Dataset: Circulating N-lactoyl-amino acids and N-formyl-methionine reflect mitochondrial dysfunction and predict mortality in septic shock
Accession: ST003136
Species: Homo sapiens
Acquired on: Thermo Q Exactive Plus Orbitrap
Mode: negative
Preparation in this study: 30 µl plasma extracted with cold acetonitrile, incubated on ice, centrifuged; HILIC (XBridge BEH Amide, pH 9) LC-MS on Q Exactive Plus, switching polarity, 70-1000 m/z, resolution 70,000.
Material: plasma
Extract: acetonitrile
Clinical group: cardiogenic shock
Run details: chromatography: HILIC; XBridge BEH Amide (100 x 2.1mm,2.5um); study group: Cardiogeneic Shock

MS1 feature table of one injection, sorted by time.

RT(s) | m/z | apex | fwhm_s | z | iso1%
233 | 276.978 | 2.8e5 | 16 | - | -
233 | 208.845 | 2.7e5 | 14 | - | -
233 | 300.182 | 2.4e5 | 6 | - | -
233 | 118.918 | 2.2e5 | 11 | - | -
233 | 147.047 | 2.2e5 | 10 | - | -
233 | 269.067 | 2.1e5 | 5 | - | -
233 | 267.074 | 2.1e5 | 7 | - | -
233 | 186.077 | 1.5e5 | 11 | - | -
233 | 157.037 | 1.4e5 | 13 | - | -
233 | 225.113 | 1.3e5 | 5 | - | -
233 | 355.068 | 1.2e5 | 6 | - | -
233 | 303.050 | 1.2e5 | 9 | - | -
233 | 278.975 | 1.1e5 | 15 | - | -
233 | 282.778 | 1.0e5 | 13 | - | -
233 | 155.046 | 1.0e5 | 16 | - | -
233 | 177.023 | 9.8e4 | 18 | - | -
233 | 308.078 | 9.4e4 | 6 | - | -
233 | 316.045 | 8.7e4 | 12 | - | -
233 | 332.077 | 8.4e4 | 5 | - | -
233 | 183.041 | 7.5e4 | 11 | - | -
233 | 173.057 | 7.4e4 | 17 | - | -
233 | 167.837 | 7.0e4 | 15 | - | -
233 | 128.999 | 6.7e4 | 9 | - | -
233 | 168.858 | 6.2e4 | 10 | - | -
233 | 142.087 | 6.0e4 | 8 | - | -
233 | 92.925 | 5.8e4 | 14 | - | -
233 | 134.047 | 5.6e4 | 18 | - | -
233 | 293.998 | 5.0e4 | 10 | - | -
233 | 253.942 | 4.8e4 | 9 | - | -
233 | 135.971 | 4.7e4 | 15 | - | -
234 | 525.271 | 6.0e5 | 6 | 1 | 28
234 | 268.801 | 5.4e5 | 15 | - | -
234 | 87.045 | 3.8e5 | 9 | - | -
234 | 270.798 | 3.7e5 | 14 | - | -
234 | 210.842 | 3.4e5 | 14 | - | -
234 | 98.967 | 2.9e5 | 18 | - | -
234 | 480.214 | 2.8e5 | 6 | - | -
234 | 399.166 | 2.2e5 | 10 | 1 | 23
234 | 294.994 | 1.8e5 | 15 | - | -
234 | 330.029 | 1.8e5 | 5 | - | -
234 | 154.881 | 1.8e5 | 16 | - | -
234 | 212.840 | 1.8e5 | 15 | - | -
234 | 157.027 | 1.6e5 | 10 | - | -
234 | 269.051 | 1.5e5 | 14 | - | -
234 | 196.038 | 1.4e5 | 5 | - | -
234 | 287.054 | 1.4e5 | 8 | - | -
234 | 272.795 | 1.2e5 | 13 | - | -
234 | 476.183 | 1.2e5 | 17 | - | -
234 | 200.986 | 1.1e5 | 15 | - | -
234 | 286.772 | 1.1e5 | 14 | - | -
234 | 355.104 | 1.0e5 | 10 | - | -
234 | 140.913 | 1.0e5 | 29 | - | -
234 | 109.041 | 8.9e4 | 23 | - | -
234 | 324.763 | 7.8e4 | 11 | - | -
234 | 163.025 | 7.3e4 | 17 | - | -
234 | 142.910 | 6.9e4 | 15 | - | -
234 | 298.166 | 6.9e4 | 9 | - | -
234 | 124.040 | 6.2e4 | 27 | - | -
234 | 302.644 | 5.4e4 | 10 | - | -
234 | 214.837 | 4.6e4 | 9 | - | -
234 | 77.007 | 4.6e4 | 10 | - | -
234 | 268.054 | 4.4e4 | 8 | - | -
235 | 251.129 | 6.4e5 | 6 | 1 | 14
235 | 401.182 | 3.4e5 | 8 | 1 | 26
235 | 225.063 | 3.4e5 | 6 | - | -
235 | 266.804 | 3.3e5 | 15 | - | -
235 | 241.145 | 2.7e5 | 5 | - | -
235 | 422.077 | 2.5e5 | 6 | - | -
235 | 231.064 | 1.8e5 | 6 | - | -
235 | 284.775 | 1.7e5 | 15 | - | -
235 | 227.129 | 1.6e5 | 6 | - | -
235 | 225.005 | 1.4e5 | 21 | - | -
235 | 261.088 | 1.2e5 | 6 | - | -
235 | 235.074 | 9.8e4 | 6 | - | -
235 | 215.040 | 8.2e4 | 5 | - | -
235 | 386.716 | 7.0e4 | 10 | - | -
235 | 329.153 | 6.4e4 | 10 | - | -
235 | 344.731 | 5.7e4 | 11 | - | -
235 | 444.674 | 5.1e4 | 6 | - | -
235 | 400.692 | 4.2e4 | 6 | - | -
235 | 141.031 | 4.1e4 | 9 | - | -
235 | 502.633 | 3.6e4 | 5 | - | -
235 | 460.648 | 3.5e4 | 8 | - | -
236 | 99.046 | 3.4e5 | 6 | - | -
236 | 85.030 | 2.8e5 | 16 | - | -
236 | 325.081 | 2.6e5 | 9 | - | -
236 | 173.004 | 2.0e5 | 9 | - | -
236 | 229.145 | 1.9e5 | 8 | - | -
236 | 797.433 | 1.8e5 | 12 | - | -
236 | 326.760 | 1.6e5 | 13 | - | -
236 | 328.757 | 1.3e5 | 13 | - | -
236 | 130.957 | 1.2e5 | 9 | - | -
236 | 184.062 | 9.9e4 | 16 | - | -
236 | 327.079 | 7.0e4 | 5 | - | -
236 | 342.734 | 6.5e4 | 10 | - | -
236 | 233.061 | 6.2e4 | 5 | - | -
236 | 226.072 | 5.8e4 | 6 | - | -
236 | 384.719 | 5.6e4 | 10 | - | -
236 | 224.819 | 5.2e4 | 11 | - | -
236 | 288.770 | 5.2e4 | 10 | - | -
236 | 185.082 | 3.3e4 | 8 | - | -
238 | 160.062 | 6.0e5 | 5 | - | -
238 | 160.842 | 2.0e5 | 6 | - | -
238 | 236.057 | 1.1e5 | 9 | - | -
238 | 273.092 | 8.1e4 | 14 | - | -
238 | 83.050 | 8.1e4 | 5 | - | -
238 | 175.001 | 7.8e4 | 8 | - | -
238 | 330.754 | 5.1e4 | 10 | - | -
238 | 321.147 | 5.0e4 | 5 | - | -
238 | 170.057 | 4.3e4 | 5 | - | -
239 | 131.071 | 2.8e5 | 6 | - | -
239 | 232.976 | 2.0e5 | 5 | - | -
239 | 262.003 | 1.1e5 | 5 | - | -
239 | 121.944 | 8.2e4 | 11 | - | -
240 | 164.039 | 1.7e5 | 6 | - | -
240 | 230.997 | 1.5e5 | 7 | - | -
240 | 127.001 | 6.9e4 | 14 | - | -
241 | 209.013 | 2.8e5 | 5 | - | -
241 | 273.107 | 1.9e5 | 5 | - | -
241 | 187.073 | 1.3e5 | 5 | - | -
241 | 215.068 | 1.1e5 | 12 | - | -
241 | 250.982 | 7.6e4 | 5 | - | -
241 | 282.990 | 6.2e4 | 6 | - | -
243 | 84.951 | 6.8e5 | 18 | - | -
243 | 327.652 | 6.8e5 | 6 | - | -
243 | 539.250 | 4.7e5 | 6 | - | -
243 | 147.030 | 3.8e5 | 12 | - | -
243 | 227.104 | 3.8e5 | 5 | - | -
243 | 230.013 | 2.3e5 | 8 | - | -
243 | 182.032 | 2.1e5 | 8 | - | -
243 | 148.991 | 1.8e5 | 21 | - | -
243 | 217.062 | 1.3e5 | 5 | - | -
243 | 436.914 | 9.2e4 | 12 | - | -
243 | 283.119 | 6.7e4 | 7 | - | -
244 | 407.173 | 7.2e5 | 5 | - | -
244 | 315.042 | 6.8e5 | 12 | - | -
244 | 319.000 | 6.2e5 | 9 | 1 | 12
244 | 487.113 | 6.0e5 | 6 | - | -
244 | 165.019 | 5.9e5 | 5 | - | -
244 | 443.156 | 4.7e5 | 8 | - | -
244 | 204.080 | 3.0e5 | 6 | - | -
244 | 283.030 | 2.8e5 | 10 | - | -
244 | 303.012 | 2.8e5 | 7 | - | -
244 | 545.072 | 2.3e5 | 6 | - | -
244 | 398.213 | 2.3e5 | 9 | 2 | 32
244 | 142.066 | 2.3e5 | 7 | - | -
244 | 285.086 | 2.1e5 | 7 | - | -
244 | 489.110 | 2.1e5 | 5 | - | -
244 | 503.087 | 1.7e5 | 5 | - | -
244 | 371.105 | 1.3e5 | 25 | - | -
244 | 159.093 | 1.1e5 | 5 | - | -
244 | 158.061 | 1.1e5 | 27 | - | -
244 | 334.974 | 1.1e5 | 11 | - | -
244 | 430.158 | 9.5e4 | 5 | - | -
244 | 338.088 | 8.4e4 | 5 | - | -
244 | 157.077 | 8.3e4 | 5 | - | -
244 | 378.242 | 7.0e4 | 18 | - | -
244 | 465.138 | 6.1e4 | 5 | - | -
245 | 397.088 | 6.3e5 | 5 | - | -
245 | 400.098 | 5.4e5 | 5 | - | -
245 | 93.035 | 5.2e5 | 5 | - | -
245 | 274.003 | 3.5e5 | 6 | - | -
245 | 270.975 | 3.3e5 | 10 | - | -
245 | 89.012 | 3.2e5 | 7 | - | -
245 | 367.151 | 3.0e5 | 6 | - | -
245 | 98.949 | 2.8e5 | 24 | - | -
245 | 326.644 | 2.3e5 | 5 | - | -
245 | 192.998 | 2.3e5 | 7 | - | -
245 | 273.986 | 1.9e5 | 10 | - | -
245 | 396.091 | 1.5e5 | 6 | - | -
245 | 336.971 | 1.3e5 | 8 | - | -
245 | 100.946 | 1.2e5 | 19 | - | -
245 | 305.009 | 1.1e5 | 9 | - | -
245 | 322.994 | 9.8e4 | 10 | - | -
246 | 71.014 | 7.0e5 | 5 | - | -
246 | 279.087 | 3.9e5 | 8 | - | -
246 | 131.035 | 3.8e5 | 9 | - | -
246 | 185.076 | 3.8e5 | 7 | - | -
246 | 279.012 | 3.4e5 | 7 | - | -
246 | 339.056 | 2.9e5 | 6 | - | -
246 | 114.024 | 2.5e5 | 7 | - | -
246 | 376.959 | 2.4e5 | 11 | - | -
246 | 378.956 | 2.1e5 | 8 | - | -
246 | 183.041 | 1.9e5 | 8 | - | -
246 | 269.088 | 1.8e5 | 7 | - | -
246 | 149.993 | 1.8e5 | 9 | - | -
246 | 342.066 | 1.4e5 | 6 | - | -
246 | 259.013 | 1.3e5 | 9 | - | -
246 | 195.066 | 1.3e5 | 7 | - | -
246 | 358.069 | 1.2e5 | 8 | - | -
246 | 283.012 | 1.2e5 | 10 | - | -
246 | 442.142 | 1.0e5 | 9 | - | -
246 | 434.918 | 9.2e4 | 7 | - | -
246 | 334.119 | 8.4e4 | 7 | - | -
246 | 154.012 | 8.0e4 | 8 | - | -
246 | 398.104 | 6.9e4 | 15 | - | -
246 | 250.074 | 5.9e4 | 10 | - | -
247 | 227.032 | 6.2e5 | 7 | - | -
247 | 115.020 | 6.2e5 | 8 | - | -
247 | 93.039 | 5.0e5 | 7 | - | -
247 | 276.077 | 5.0e5 | 8 | 1 | 22
247 | 196.048 | 4.5e5 | 5 | - | -
247 | 207.058 | 4.5e5 | 7 | - | -
247 | 74.024 | 3.9e5 | 6 | - | -
247 | 335.115 | 3.2e5 | 8 | - | -
247 | 424.151 | 3.1e5 | 6 | - | -
247 | 328.140 | 2.9e5 | 6 | - | -
247 | 367.105 | 2.3e5 | 9 | - | -
247 | 176.002 | 2.1e5 | 6 | - | -
247 | 99.020 | 1.5e5 | 109 | - | -
247 | 296.043 | 1.5e5 | 7 | - | -
247 | 272.098 | 1.3e5 | 7 | - | -
247 | 394.929 | 9.2e4 | 9 | - | -
247 | 143.035 | 8.4e4 | 8 | - | -
248 | 171.027 | 7.9e5 | 10 | - | -
248 | 428.157 | 7.2e5 | 6 | - | -
248 | 351.110 | 5.1e5 | 8 | - | -
248 | 118.031 | 4.1e5 | 9 | - | -
248 | 328.152 | 3.6e5 | 10 | - | -
248 | 144.045 | 3.5e5 | 14 | - | -
248 | 216.030 | 3.3e5 | 5 | - | -
248 | 356.070 | 2.6e5 | 8 | - | -
248 | 146.061 | 2.5e5 | 8 | - | -
248 | 146.983 | 2.5e5 | 12 | - | -
248 | 271.626 | 2.0e5 | 5 | - | -
248 | 350.114 | 1.9e5 | 7 | - | -
248 | 262.986 | 1.9e5 | 9 | - | -
248 | 427.161 | 1.8e5 | 6 | - | -
248 | 359.080 | 1.7e5 | 7 | - | -
248 | 148.980 | 8.5e4 | 8 | - | -
250 | 360.077 | 8.0e5 | 7 | - | -
250 | 627.375 | 4.4e5 | 7 | 1 | 32
250 | 202.068 | 4.2e5 | 7 | - | -
250 | 174.038 | 4.2e5 | 12 | - | -
250 | 218.049 | 3.8e5 | 7 | - | -
250 | 117.056 | 3.5e5 | 9 | - | -
250 | 205.078 | 3.4e5 | 3 | - | -
250 | 288.986 | 3.1e5 | 12 | - | -
250 | 589.303 | 2.5e5 | 8 | - | -
250 | 291.996 | 2.5e5 | 12 | - | -
250 | 209.067 | 2.2e5 | 6 | - | -
250 | 160.040 | 1.6e5 | 8 | - | -
250 | 164.141 | 1.6e5 | 7 | - | -
250 | 246.075 | 1.0e5 | 8 | - | -
250 | 204.030 | 9.5e4 | 3 | - | -
251 | 88.998 | 7.5e5 | 5 | - | -
251 | 92.006 | 6.4e5 | 9 | - | -
251 | 287.990 | 9.1e4 | 12 | - | -
251 | 154.062 | 8.6e4 | 15 | - | -
251 | 199.170 | 6.9e4 | 17 | - | -
251 | 152.047 | 6.9e4 | 6 | - | -
252 | 221.006 | 3.5e5 | 8 | - | -
252 | 280.071 | 1.6e5 | 7 | - | -
252 | 278.965 | 8.1e4 | 7 | - | -
252 | 102.064 | 7.5e4 | 49 | - | -
252 | 328.757 | 5.2e4 | 8 | - | -
253 | 287.058 | 4.2e5 | 6 | - | -
253 | 290.068 | 3.4e5 | 6 | - | -
253 | 130.082 | 2.6e5 | 4 | - | -
253 | 98.967 | 1.7e5 | 35 | - | -
253 | 231.068 | 1.1e5 | 8 | - | -
253 | 121.944 | 1.1e5 | 8 | - | -
253 | 137.892 | 8.9e4 | 22 | - | -
253 | 131.071 | 6.9e4 | 6 | - | -
253 | 177.016 | 6.8e4 | 5 | - | -
253 | 130.023 | 6.4e4 | 5 | - | -
253 | 289.072 | 6.0e4 | 5 | - | -
253 | 313.057 | 5.3e4 | 5 | - | -
253 | 286.772 | 5.1e4 | 6 | - | -
253 | 279.233 | 4.6e4 | 50 | - | -
253 | 275.036 | 4.1e4 | 6 | - | -
254 | 116.072 | 8.3e5 | 4 | - | -
254 | 200.061 | 4.2e5 | 6 | - | -
254 | 99.009 | 3.8e5 | 5 | - | -
254 | 159.077 | 3.2e5 | 5 | - | -
254 | 119.947 | 3.2e5 | 9 | - | -
254 | 223.097 | 3.1e5 | 7 | - | -
254 | 203.072 | 2.9e5 | 5 | - | -
254 | 174.017 | 2.7e5 | 5 | - | -
254 | 173.057 | 1.6e5 | 7 | - | -
254 | 146.966 | 1.6e5 | 7 | - | -
254 | 270.798 | 1.4e5 | 9 | - | -
254 | 190.072 | 1.4e5 | 5 | - | -
254 | 186.077 | 1.4e5 | 6 | - | -
254 | 293.015 | 1.2e5 | 5 | - | -
254 | 167.932 | 1.0e5 | 8 | - | -
254 | 553.229 | 7.1e4 | 6 | - | -
254 | 246.999 | 6.7e4 | 5 | - | -
254 | 250.982 | 5.4e4 | 8 | - | -
254 | 294.156 | 5.4e4 | 6 | - | -
254 | 173.082 | 4.6e4 | 6 | - | -
254 | 210.067 | 4.6e4 | 16 | - | -
254 | 169.041 | 3.5e4 | 37 | - | -
255 | 199.805 | 7.8e5 | 6 | - | -
255 | 208.935 | 4.3e5 | 6 | - | -
255 | 212.091 | 3.1e5 | 7 | - | -
255 | 158.082 | 2.6e5 | 7 | - | -
255 | 268.801 | 2.5e5 | 11 | - | -
255 | 367.130 | 2.3e5 | 7 | - | -
255 | 131.084 | 2.2e5 | 7 | - | -
255 | 210.932 | 2.0e5 | 6 | - | -
255 | 215.073 | 1.8e5 | 5 | - | -
255 | 266.804 | 1.7e5 | 11 | - | -
255 | 229.048 | 1.4e5 | 8 | - | -
255 | 185.043 | 1.1e5 | 5 | - | -
255 | 240.037 | 1.1e5 | 6 | - | -
255 | 154.881 | 9.1e4 | 10 | - | -
255 | 317.040 | 8.7e4 | 5 | - | -
255 | 212.840 | 8.6e4 | 13 | - | -
255 | 166.984 | 7.5e4 | 18 | - | -
255 | 170.080 | 6.7e4 | 6 | - | -
255 | 326.760 | 5.7e4 | 7 | - | -
255 | 84.029 | 4.2e4 | 50 | - | -
257 | 539.250 | 7.2e5 | 7 | 1 | 30
257 | 91.051 | 3.8e5 | 6 | - | -
257 | 233.078 | 3.7e5 | 5 | - | -
257 | 143.046 | 2.1e5 | 7 | - | -
257 | 541.267 | 1.7e5 | 9 | 1 | 44
257 | 296.074 | 1.6e5 | 7 | - | -
257 | 188.010 | 1.2e5 | 4 | - | -
257 | 172.958 | 9.5e4 | 10 | - | -
257 | 610.360 | 8.3e4 | 8 | - | -
257 | 106.041 | 6.1e4 | 50 | - | -
257 | 99.958 | 5.2e4 | 17 | - | -
257 | 125.036 | 4.1e4 | 40 | - | -
257 | 291.089 | 3.9e4 | 9 | - | -
258 | 306.058 | 2.5e5 | 7 | - | -
258 | 253.108 | 2.3e5 | 6 | - | -
258 | 103.015 | 2.2e5 | 6 | - | -
258 | 279.039 | 7.0e4 | 7 | - | -
258 | 140.035 | 4.9e4 | 15 | - | -
258 | 328.040 | 4.8e4 | 7 | - | -
259 | 153.031 | 6.0e5 | 7 | 1 | 7
259 | 301.021 | 4.9e5 | 7 | 1 | 10
259 | 327.024 | 2.0e5 | 7 | - | -
259 | 89.052 | 1.6e5 | 7 | - | -
259 | 487.132 | 1.4e5 | 6 | - | -
259 | 265.044 | 1.3e5 | 6 | - | -
259 | 294.113 | 1.2e5 | 6 | - | -
259 | 183.006 | 9.8e4 | 7 | - | -
259 | 358.980 | 7.5e4 | 6 | - | -
259 | 329.021 | 6.2e4 | 7 | - | -
259 | 325.066 | 5.7e4 | 6 | - | -
259 | 383.024 | 4.3e4 | 5 | - | -
259 | 360.977 | 4.1e4 | 5 | - | -
260 | 197.808 | 3.4e5 | 5 | - | -
260 | 195.811 | 3.1e5 | 7 | - | -
260 | 427.086 | 2.7e5 | 6 | - | -
260 | 527.213 | 2.3e5 | 7 | 1 | 29
260 | 298.933 | 2.0e5 | 11 | - | -
260 | 199.805 | 1.7e5 | 9 | - | -
260 | 384.080 | 1.5e5 | 6 | - | -
260 | 118.918 | 1.3e5 | 23 | - | -
260 | 300.930 | 1.2e5 | 11 | - | -
260 | 449.068 | 1.2e5 | 6 | - | -
260 | 358.889 | 8.4e4 | 12 | - | -
260 | 356.892 | 8.1e4 | 11 | - | -
260 | 244.060 | 7.6e4 | 7 | - | -
260 | 200.104 | 7.5e4 | 11 | - | -
260 | 314.907 | 4.1e4 | 13 | - | -
260 | 360.886 | 3.5e4 | 5 | - | -
260 | 448.977 | 3.2e4 | 5 | - | -
262 | 140.010 | 8.3e5 | 9 | - | -
262 | 240.975 | 5.9e5 | 10 | 1 | 6
262 | 389.021 | 4.3e5 | 6 | 1 | 8
262 | 139.026 | 4.2e5 | 9 | - | -
262 | 96.021 | 2.9e5 | 9 | - | -
262 | 97.005 | 2.6e5 | 10 | - | -
262 | 184.013 | 2.5e5 | 10 | - | -
262 | 367.039 | 1.5e5 | 6 | - | -
262 | 175.018 | 1.4e5 | 5 | - | -
262 | 322.077 | 1.2e5 | 6 | - | -
262 | 446.980 | 1.1e5 | 7 | - | -
262 | 309.669 | 7.9e4 | 5 | - | -
262 | 504.939 | 6.2e4 | 6 | - | -
262 | 318.029 | 6.0e4 | 5 | - | -
262 | 204.998 | 5.6e4 | 10 | - | -
262 | 261.125 | 5.6e4 | 6 | - | -
262 | 157.062 | 4.4e4 | 35 | - | -
262 | 184.073 | 4.1e4 | 5 | - | -
262 | 404.995 | 4.0e4 | 5 | - | -
262 | 141.092 | 3.6e4 | 29 | - | -
262 | 185.082 | 3.3e4 | 11 | - | -
263 | 146.046 | 5.1e5 | 6 | - | -
263 | 217.053 | 3.6e5 | 6 | - | -
263 | 613.359 | 3.3e5 | 7 | 1 | 36
263 | 220.063 | 2.6e5 | 7 | - | -
263 | 281.099 | 1.5e5 | 6 | - | -
263 | 376.200 | 1.2e5 | 7 | 2 | 47
263 | 300.952 | 9.0e4 | 9 | - | -
263 | 219.066 | 6.7e4 | 7 | - | -
263 | 331.176 | 6.6e4 | 6 | - | -
263 | 265.019 | 5.5e4 | 10 | - | -
263 | 322.978 | 4.1e4 | 6 | - | -
263 | 269.213 | 3.7e4 | 29 | - | -
263 | 122.000 | 3.7e4 | 11 | - | -
263 | 302.065 | 3.6e4 | 5 | - | -
263 | 203.093 | 3.4e4 | 10 | - | -
264 | 216.088 | 8.1e5 | 6 | 1 | 11
264 | 247.063 | 1.7e5 | 5 | - | -
